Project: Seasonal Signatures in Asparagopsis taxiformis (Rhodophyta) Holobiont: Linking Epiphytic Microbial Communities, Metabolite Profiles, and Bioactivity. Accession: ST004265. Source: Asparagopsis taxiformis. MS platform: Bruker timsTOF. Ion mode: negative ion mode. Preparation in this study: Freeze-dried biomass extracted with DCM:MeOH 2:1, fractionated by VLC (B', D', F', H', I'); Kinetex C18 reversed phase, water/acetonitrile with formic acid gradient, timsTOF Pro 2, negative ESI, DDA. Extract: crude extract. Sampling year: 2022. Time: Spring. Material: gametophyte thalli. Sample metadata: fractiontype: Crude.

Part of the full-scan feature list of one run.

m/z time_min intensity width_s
216.8332 2.78 1.2e3 13
296.7420 2.78 1.1e3 9
324.7277 2.81 1.4e3 16
117.9287 2.84 1.5e3 8
174.8410 2.86 1.5e3 71
255.2332 2.91 1.2e3 17
328.7231 2.93 4.7e3 49
160.8430 2.95 4.4e3 63
326.7254 2.95 4.4e3 43
148.9461 2.95 3.7e3 43
158.8451 2.95 2.3e3 65
162.8411 2.98 2.4e3 76
246.9289 3.02 1.7e3 55
330.7208 3.05 2.4e3 59
178.8444 3.08 1.2e3 20
170.8451 3.12 1.8e3 55
246.8169 3.22 2.2e3 95
250.8126 3.29 3.5e3 84
156.9433 3.53 1.8e3 49
248.8147 3.62 4.5e3 90
334.8157 3.62 1.5e3 17
264.9262 3.65 1.4e3 16
138.9361 3.67 1.7e3 16
255.2329 3.72 1.5e3 30
336.8134 3.74 1.1e3 12
156.9434 3.80 1.8e3 70
194.9060 3.86 3.1e3 138
222.9151 3.96 4.5e3 152
288.8873 3.96 1.9e3 103
178.8441 3.96 1.3e3 9
141.0170 3.98 4.3e3 134
262.9073 3.98 1.2e3 12
372.8231 3.99 2.9e3 49
204.9135 4.03 1.5e3 23
434.8442 4.10 1.5e3 22
253.0931 4.11 1.6e3 9
242.8206 4.15 2.1e3 19
394.8511 4.16 2.8e3 133
118.8906 4.16 1.4e3 6
228.8132 4.16 1.1e3 8
116.8934 4.18 4.5e3 21
236.8284 4.20 5.2e3 21
114.8957 4.22 3.3e3 23
276.8099 4.22 2.6e3 21
278.8074 4.23 1.8e3 19
262.9071 4.23 1.2e3 5
246.9296 4.27 1.5e3 46
420.1871 4.28 3.2e3 7
328.8798 4.30 2.8e3 141
434.8446 4.34 1.5e3 22
276.7995 4.46 1.6e3 54
370.8893 4.47 3.1e3 38
368.8919 4.51 2.1e3 38
154.9309 4.51 1.5e3 24
172.8429 4.51 1.3e3 32
372.8861 4.54 1.6e3 16
286.7708 4.56 2.7e3 23
280.7778 4.58 3.0e3 33
144.0455 4.59 3.7e3 12
416.8384 4.59 2.1e3 44
446.8595 4.59 1.3e3 5
412.8424 4.63 1.6e3 23
179.0350 4.65 3.2e3 15
184.8230 4.68 3.2e3 83
180.8271 4.73 3.5e3 71
458.7885 4.73 1.5e3 24
414.8393 4.75 2.3e3 39
338.7522 4.78 3.8e3 30
340.7502 4.78 2.0e3 28
460.7864 4.78 1.5e3 18
296.7607 4.78 1.4e3 12
497.8348 4.80 2.3e3 8
362.7512 4.80 2.2e3 30
368.7453 4.80 1.9e3 27
336.7543 4.82 4.5e3 22
228.8131 4.82 2.2e3 47
290.7667 4.82 1.7e3 22
366.7469 4.83 5.4e3 30
292.7646 4.85 3.9e3 31
294.7625 4.87 4.3e3 34
284.8149 4.91 2.5e3 37
156.0670 4.93 1.8e3 5
288.8872 4.93 1.1e3 10
230.8110 4.95 2.2e3 41
113.9914 4.95 1.4e3 17
312.8230 5.03 1.4e3 39
154.1238 5.05 2.8e3 7
324.7277 5.07 4.0e3 37
286.7397 5.07 3.4e3 29
402.8339 5.07 2.7e3 9
288.7381 5.07 1.6e3 23
230.8057 5.09 3.9e3 13
232.8019 5.09 2.9e3 8
306.7842 5.09 2.8e3 6
228.8100 5.09 2.7e3 5
286.8117 5.09 2.1e3 46
420.6588 5.09 2.0e3 28
462.6326 5.11 2.3e3 8
418.6608 5.11 2.1e3 31
284.7419 5.11 1.9e3 21
460.6346 5.13 3.6e3 8
458.6364 5.13 2.2e3 8
370.7731 5.15 2.9e3 9
299.0446 5.15 2.0e3 30
194.0625 5.15 1.4e3 12
220.8738 5.18 4.6e3 11
224.8680 5.18 3.3e3 11
368.7758 5.18 3.1e3 7
274.7535 5.18 2.9e3 7
138.9401 5.18 2.8e3 10
140.9379 5.18 2.4e3 7
276.7517 5.18 2.0e3 10
322.8870 5.18 1.7e3 6
201.0256 5.18 1.5e3 21
240.8819 5.18 1.4e3 11
136.8774 5.18 1.2e3 26
146.9491 5.20 3.3e3 10
274.7939 5.20 3.1e3 8
207.0695 5.20 2.4e3 11
256.8866 5.20 1.8e3 7
332.7197 5.20 1.7e3 26
144.9648 5.23 1.7e3 66
240.0790 5.25 4.0e3 30
389.1603 5.27 2.7e3 5
349.2019 5.27 2.5e3 19
366.8364 5.27 2.4e3 9
368.8346 5.27 1.7e3 9
404.6945 5.27 1.6e3 5
364.8388 5.27 1.5e3 5
236.7561 5.27 1.4e3 7
504.5761 5.29 3.3e3 8
500.5800 5.29 1.9e3 5
478.6174 5.29 1.5e3 5
502.5778 5.31 3.6e3 8
406.6331 5.31 3.6e3 6
238.7537 5.31 3.5e3 13
240.7515 5.31 3.2e3 16
410.7865 5.31 3.2e3 8
412.7844 5.31 2.8e3 8
408.6309 5.31 2.3e3 6
404.6357 5.31 1.9e3 5
221.0672 5.33 3.3e3 33
341.1968 5.33 2.4e3 6
219.0696 5.35 4.2e3 12
261.0596 5.35 3.5e3 27
266.8206 5.35 2.7e3 9
241.0749 5.35 2.1e3 30
370.7158 5.37 4.4e3 8
364.7223 5.37 2.5e3 7
288.8088 5.37 2.2e3 7
538.5450 5.40 1.9e3 5
440.1815 5.42 5.1e3 9
498.1256 5.42 3.4e3 7
500.1235 5.42 2.9e3 8
546.1122 5.42 2.3e3 5
480.1736 5.42 1.7e3 5
253.0933 5.44 2.4e3 117
328.7811 5.44 1.3e3 8
308.7725 5.47 3.8e3 9
230.8485 5.47 3.2e3 5
314.7654 5.47 3.0e3 9
201.0260 5.47 1.3e3 10
220.1469 5.49 4.0e3 8
351.2177 5.49 1.7e3 13
208.0780 5.53 2.6e3 12
263.1656 5.55 2.1e3 6
257.9424 5.57 3.5e3 7
299.1637 5.57 1.6e3 6
194.9061 5.59 2.3e3 50
356.7181 5.59 2.0e3 6
354.7204 5.59 1.9e3 4
244.9059 5.59 1.7e3 45
500.6846 5.60 2.5e3 4
498.6852 5.62 1.7e3 4
370.6750 5.66 3.0e3 47
172.8431 5.66 1.6e3 51
242.8311 5.68 4.8e3 9
238.8354 5.68 4.5e3 8
372.6729 5.68 3.9e3 51
498.5884 5.68 2.7e3 6
488.5979 5.68 2.4e3 10
574.5492 5.68 2.4e3 7
572.5510 5.68 2.2e3 8
136.8776 5.70 1.4e3 36
442.6419 5.71 4.6e3 8
382.8553 5.71 2.1e3 4
114.9340 5.71 1.3e3 33
161.1003 5.73 1.7e3 25
394.8515 5.75 1.7e3 49
458.6564 5.77 2.6e3 10
446.8317 5.77 2.2e3 9
440.8608 5.77 1.8e3 39
374.6708 5.79 2.7e3 55
313.1195 5.79 2.5e3 7
383.8390 5.79 2.3e3 8
460.6547 5.79 2.1e3 9
448.8294 5.79 1.7e3 4
312.8227 5.79 1.3e3 9
380.9433 5.80 2.1e3 6
144.9648 5.80 1.4e3 17
253.0310 5.80 1.3e3 4
335.2231 5.82 3.0e3 6
446.8594 5.84 1.6e3 7
434.8575 5.86 1.6e3 5
166.9574 5.86 1.4e3 11
230.8112 5.87 2.0e3 59
376.7091 5.91 4.2e3 58
276.9374 5.93 2.2e3 5
578.5945 5.94 3.1e3 5
580.5924 5.94 2.4e3 6
100.9858 5.94 2.4e3 161
333.2070 5.94 1.4e3 7
134.8948 5.94 1.3e3 4
312.9146 5.96 3.5e3 49
204.9133 5.96 2.2e3 106
444.2392 5.99 1.5e3 4
506.8331 5.99 1.3e3 19
267.1970 6.01 2.7e3 6
162.9602 6.01 2.5e3 83
350.8705 6.01 1.4e3 33
250.8127 6.01 1.3e3 25
400.8683 6.03 3.7e3 53
171.1393 6.03 3.2e3 9
138.8752 6.03 2.0e3 101
125.0244 6.03 1.5e3 5
276.7996 6.05 2.9e3 37
255.1604 6.05 2.3e3 8
294.9041 6.07 5.1e3 134
140.9783 6.07 2.9e3 85
310.8783 6.07 1.6e3 38
576.5392 6.10 5.4e3 6
618.6669 6.10 4.6e3 6
534.5462 6.10 2.5e3 11
578.5370 6.10 2.2e3 6
288.7377 6.10 1.4e3 22
144.9649 6.10 1.3e3 12
103.0036 6.12 4.5e3 9
237.1170 6.12 3.1e3 6
211.1708 6.12 2.7e3 7
228.8134 6.12 2.2e3 60
244.8751 6.12 1.6e3 35
284.7419 6.12 1.3e3 14
184.8638 6.12 1.3e3 11
330.7437 6.18 2.8e3 9
248.8148 6.18 2.0e3 62
640.4910 6.24 4.3e3 5
672.4138 6.24 4.1e3 9
306.7448 6.24 3.8e3 7
678.4071 6.24 3.1e3 10
206.1552 6.24 3.1e3 10
724.3950 6.24 1.5e3 10
352.2140 6.27 4.0e3 6
722.3963 6.27 2.1e3 17
720.3990 6.27 1.8e3 12
610.4975 6.30 5.0e3 19
292.1924 6.30 4.8e3 6
492.5936 6.30 4.8e3 9
494.5921 6.30 4.7e3 9
440.6605 6.30 4.5e3 15
442.6585 6.30 3.1e3 17
438.6626 6.30 3.0e3 14
496.5905 6.30 2.6e3 10
490.5961 6.30 2.5e3 7
660.4812 6.30 1.6e3 15
778.3183 6.30 1.4e3 9
269.2125 6.32 4.3e3 9
658.4844 6.32 4.1e3 19
222.8177 6.32 3.2e3 19
266.8079 6.32 3.2e3 18
220.8198 6.32 2.0e3 10
224.8159 6.32 1.8e3 9
520.5526 6.34 4.5e3 6
239.0602 6.34 4.3e3 6
292.7648 6.34 2.5e3 60
608.4987 6.36 1.7e3 15
666.7062 6.36 1.3e3 5
284.7401 6.40 1.3e3 10
400.8684 6.42 2.8e3 39
294.7625 6.42 2.3e3 75
241.2177 6.42 1.5e3 23
244.8752 6.43 1.3e3 9
267.1969 6.45 2.3e3 12
418.6613 6.45 2.0e3 50
293.2126 6.45 1.8e3 13
420.6593 6.47 2.0e3 42
334.8969 6.48 4.8e3 39
345.9721 6.48 3.9e3 8
589.0331 6.48 2.4e3 15
549.5619 6.50 2.8e3 5
162.9603 6.50 2.2e3 39
136.8776 6.50 1.2e3 7
416.8474 6.52 2.5e3 11
228.8135 6.52 1.8e3 32
230.8116 6.52 1.7e3 19
312.8235 6.52 1.4e3 19
138.9107 6.52 1.2e3 10
138.8751 6.54 1.3e3 9
278.1877 6.55 1.6e3 9
271.2284 6.55 1.3e3 6
312.9146 6.57 3.0e3 37
618.6665 6.57 2.7e3 6
430.6967 6.59 5.3e3 8
315.1972 6.62 2.5e3 8
425.1585 6.64 4.2e3 7
317.2128 6.64 3.3e3 13
480.9707 6.64 3.0e3 5
513.0785 6.64 2.9e3 10
431.1717 6.64 2.7e3 5
622.9940 6.64 2.2e3 9
465.0926 6.64 2.2e3 8
467.0911 6.64 2.2e3 7
285.2077 6.64 1.7e3 29
662.9785 6.66 3.1e3 5
320.9936 6.66 2.3e3 5
240.7520 6.68 4.6e3 7
238.7538 6.68 4.2e3 7
319.9958 6.68 3.4e3 6
350.2344 6.68 2.1e3 7
305.1409 6.70 2.7e3 4
780.3785 6.72 4.5e3 6
778.3798 6.72 4.0e3 6
216.8331 6.72 3.7e3 11
629.4707 6.72 3.6e3 6
782.3763 6.72 2.7e3 4
627.4735 6.72 2.6e3 6
631.4678 6.72 2.5e3 4
776.3830 6.72 2.3e3 4
212.8963 6.74 4.5e3 8
295.2281 6.74 4.1e3 7
294.9043 6.74 3.7e3 42
100.9858 6.74 1.7e3 35
214.8350 6.74 1.5e3 11
222.9150 6.74 1.4e3 12
273.2080 6.74 1.3e3 16
204.9134 6.76 1.9e3 40
144.9650 6.76 1.3e3 32
575.2506 6.78 2.1e3 5
541.2700 6.80 2.7e3 5
647.7450 6.80 2.0e3 7
244.8754 6.80 1.3e3 14
172.8432 6.80 1.2e3 9
194.9061 6.82 1.8e3 25
244.9061 6.82 1.5e3 29
230.8115 6.82 1.2e3 12
117.9288 6.84 4.4e3 118
561.2542 6.84 4.1e3 7
539.2731 6.84 4.0e3 6
395.2441 6.84 3.7e3 6
255.2332 6.84 1.3e3 12
140.9783 6.86 2.6e3 68
594.9642 6.88 5.1e3 7
247.1708 6.90 5.1e3 5
288.8368 6.90 4.7e3 5
258.8439 6.90 4.2e3 11
284.8407 6.90 3.8e3 8
485.2759 6.90 3.0e3 5
260.8418 6.90 2.4e3 9
256.8461 6.90 2.2e3 10
351.1612 6.92 4.8e3 8
293.2127 6.92 4.0e3 8
457.1271 6.92 3.3e3 8
276.1410 6.92 3.2e3 11
455.1421 6.92 3.0e3 8
435.1442 6.92 2.4e3 7
603.2621 6.92 2.1e3 5
231.0070 6.92 1.8e3 52
501.0901 6.95 1.8e3 5
499.0908 6.95 1.5e3 5
318.2171 6.97 2.2e3 15
750.9052 6.99 3.5e3 24
637.2877 7.02 4.2e3 6
305.2161 7.02 4.2e3 19
659.2705 7.02 3.2e3 6
655.2122 7.02 2.5e3 6
717.1411 7.05 4.3e3 6
274.1818 7.05 2.7e3 10
613.2441 7.05 2.3e3 6
595.0196 7.07 3.6e3 6
297.2440 7.07 3.5e3 16
365.1648 7.07 2.8e3 27
505.2558 7.10 5.0e3 5
617.2787 7.10 4.7e3 8
467.1067 7.15 3.3e3 9
128.9331 7.15 2.8e3 39
581.3009 7.15 2.6e3 6
842.8410 7.15 2.3e3 6
545.0506 7.15 1.8e3 9
445.1253 7.17 3.2e3 13
449.1591 7.17 2.2e3 10
290.1572 7.17 2.2e3 5
547.3124 7.17 1.7e3 5
520.7379 7.17 1.5e3 22
321.2440 7.19 2.5e3 9
471.1417 7.19 2.4e3 7
631.2933 7.22 3.6e3 8
362.2376 7.22 3.6e3 6
459.2756 7.22 3.2e3 5
509.2888 7.22 2.0e3 8
114.9342 7.22 2.0e3 123
328.8810 7.22 1.4e3 23
